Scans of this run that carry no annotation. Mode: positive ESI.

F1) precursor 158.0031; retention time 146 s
peak_mz = [55.9349, 70.9582, 71.9297, 72.0812, 72.9375, 73.9453, 78.9973, 86.0966, 88.9685, 89.9399, 90.9478, 90.9767, 97.0078, 97.0647, 98.0964, 100.1121, 105.9352, 106.9921, 107.9506, 108.9585, 111.9686, 113.9640, 114.9718, 117.9349, 125.0029, 125.9614, 128.9511, 131.9747, 135.9458, 141.9590, 146.9618, 149.9850, 153.9561, 158.0029];
abundance = [0.51, 0.08, 0.03, 0.03, 0.17, 0.04, 0.21, 0.03, 0.14, 0.04, 0.18, 0.07, 0.45, 0.02, 0.03, 0.02, 0.02, 0.86, 0.14, 0.03, 0.06, 0.56, 0.04, 0.02, 1.00, 0.08, 0.81, 0.23, 0.40, 0.04, 0.30, 0.03, 0.09, 0.03];

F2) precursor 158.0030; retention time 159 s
peak_mz = [55.9349, 70.9582, 72.0811, 72.9375, 73.9452, 78.9973, 86.0965, 88.9686, 89.9398, 90.9477, 90.9768, 91.8886, 91.8916, 97.0078, 98.0968, 103.9432, 105.9349, 106.9921, 107.9506, 108.9582, 111.9687, 113.9640, 114.9717, 125.0029, 125.9614, 128.9511, 129.9793, 131.9746, 135.9458, 141.9589, 146.9617, 149.9852, 153.9561, 158.0032];
abundance = [0.39, 0.05, 0.06, 0.15, 0.03, 0.14, 0.04, 0.14, 0.04, 0.13, 0.03, 0.03, 0.03, 0.47, 0.02, 0.03, 0.03, 0.86, 0.13, 0.02, 0.03, 0.50, 0.04, 1.00, 0.05, 0.57, 0.03, 0.18, 0.27, 0.04, 0.22, 0.02, 0.09, 0.04];

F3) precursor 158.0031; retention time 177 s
peak_mz = [55.9349, 56.9427, 70.0655, 70.9582, 72.0811, 72.9374, 73.9452, 78.9973, 88.9686, 89.9397, 90.9477, 90.9766, 97.0077, 98.0965, 106.9921, 107.9507, 111.9685, 113.9640, 115.9794, 125.0029, 125.9615, 128.9511, 129.9792, 131.9747, 135.9458, 141.9590, 146.9617, 153.9560, 158.0034];
abundance = [0.38, 0.02, 0.02, 0.03, 0.06, 0.09, 0.04, 0.14, 0.08, 0.03, 0.13, 0.09, 0.45, 0.04, 0.91, 0.10, 0.04, 0.46, 0.03, 1.00, 0.07, 0.57, 0.02, 0.23, 0.30, 0.03, 0.19, 0.08, 0.03];

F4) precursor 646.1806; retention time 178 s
peak_mz = [84.9922, 86.1000, 137.0602, 138.0637, 145.0649, 163.0757, 177.0913, 178.0954, 179.0706, 180.0735, 294.1323, 355.1545, 356.1582, 383.6968, 505.0972, 528.0305, 552.6768];
abundance = [0.04, 0.04, 1.00, 0.06, 0.05, 0.11, 0.61, 0.05, 0.40, 0.07, 0.04, 0.22, 0.09, 0.05, 0.05, 0.06, 0.05];

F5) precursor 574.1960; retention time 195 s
peak_mz = [91.0741, 91.8895, 91.8920, 107.0494, 108.0526, 189.1276, 283.1700, 363.1265, 364.1302];
abundance = [0.05, 0.15, 0.06, 1.00, 0.11, 0.11, 0.33, 0.21, 0.08];

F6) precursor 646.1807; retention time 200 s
peak_mz = [137.0602, 138.0636, 145.0652, 151.0755, 163.0754, 164.0471, 177.0914, 178.0948, 179.0706, 180.0740, 355.1542, 356.1584, 435.1114];
abundance = [1.00, 0.08, 0.03, 0.02, 0.07, 0.02, 0.34, 0.03, 0.34, 0.03, 0.16, 0.03, 0.03];

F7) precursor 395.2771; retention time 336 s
peak_mz = [64.9481, 64.9778, 73.0554, 80.9481, 92.9127, 119.0859, 152.0314, 182.2311, 246.8800, 249.1472, 395.2774];
abundance = [0.07, 0.06, 0.06, 0.07, 0.06, 0.16, 0.07, 0.07, 0.07, 0.06, 1.00];

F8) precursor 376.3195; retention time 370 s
peak_mz = [73.0119, 90.9768, 91.8897, 146.1133, 162.8398, 204.1896, 215.0384, 217.0931, 233.2956, 250.0784, 290.1851, 373.6868, 376.3191];
abundance = [0.04, 0.23, 0.07, 0.04, 0.04, 0.05, 0.04, 0.04, 0.04, 0.05, 0.05, 0.04, 1.00];

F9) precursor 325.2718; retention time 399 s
peak_mz = [60.0202, 80.9480, 84.9982, 90.9768, 144.0055, 184.8902, 185.0077, 209.2455, 302.9585, 325.2719];
abundance = [0.06, 0.08, 0.05, 0.22, 0.07, 0.08, 0.07, 0.06, 0.07, 1.00];

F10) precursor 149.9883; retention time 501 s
peak_mz = [67.9353, 68.9825, 82.0140, 86.9928, 87.0042, 88.0044, 97.0097, 100.0245, 105.0035, 110.0089, 111.0204, 113.9640, 115.9644, 118.0352, 126.9724, 128.0196, 129.0201, 133.9750, 140.9517, 144.9829, 146.0302, 146.9749];
abundance = [0.11, 0.04, 0.12, 0.11, 0.06, 0.16, 0.07, 0.47, 0.18, 0.19, 0.02, 0.06, 0.06, 0.08, 0.14, 1.00, 0.03, 0.02, 0.07, 0.04, 0.08, 0.03];
